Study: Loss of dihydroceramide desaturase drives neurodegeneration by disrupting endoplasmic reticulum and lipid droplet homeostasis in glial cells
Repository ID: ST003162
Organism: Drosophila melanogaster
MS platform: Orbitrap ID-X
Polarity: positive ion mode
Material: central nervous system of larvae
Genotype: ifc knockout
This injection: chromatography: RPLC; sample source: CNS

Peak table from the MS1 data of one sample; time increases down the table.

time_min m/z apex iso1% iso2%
15.66 619.516 4.1e4 - -
15.66 986.488 1.9e5 37 26
15.67 826.492 2.0e5 - -
15.67 964.507 1.8e5 43 29
15.67 517.903 1.6e5 52 -
15.67 706.562 9.1e4 52 -
15.67 852.639 8.4e4 - -
15.67 1470.047 8.3e4 76 -
15.67 502.316 6.6e4 - -
15.67 600.468 6.5e4 - -
15.67 581.406 5.5e4 - -
15.67 298.347 5.4e4 - -
15.67 1189.807 4.7e4 - -
15.67 777.594 4.5e4 - -
15.67 766.531 4.4e4 - -
15.67 828.496 4.4e4 - -
15.67 226.180 4.2e4 - -
15.68 848.475 5.4e4 60 -
15.69 605.541 9.0e4 - -
15.69 845.601 5.0e4 65 -
15.70 813.535 4.0e4 - -
15.71 1213.821 2.8e5 32 -
15.71 851.635 1.5e5 - -
15.71 1215.767 1.3e5 - -
15.71 1294.906 1.2e5 86 -
15.71 840.656 1.1e5 - -
15.71 1478.544 1.1e5 69 -
15.71 1231.741 8.9e4 86 -
15.71 829.570 4.0e4 - -
15.71 1489.534 9.9e4 64 -
15.71 789.503 7.4e4 - -
15.71 834.513 5.4e4 - -
15.72 889.664 2.2e5 58 21
15.72 779.618 8.0e4 - -
15.72 1266.874 7.7e4 91 40
15.72 279.093 4.3e4 - -
15.73 1280.890 2.7e5 91 41
15.73 875.648 2.6e5 47 17
15.73 766.559 2.2e5 48 -
15.73 866.470 2.1e5 41 -
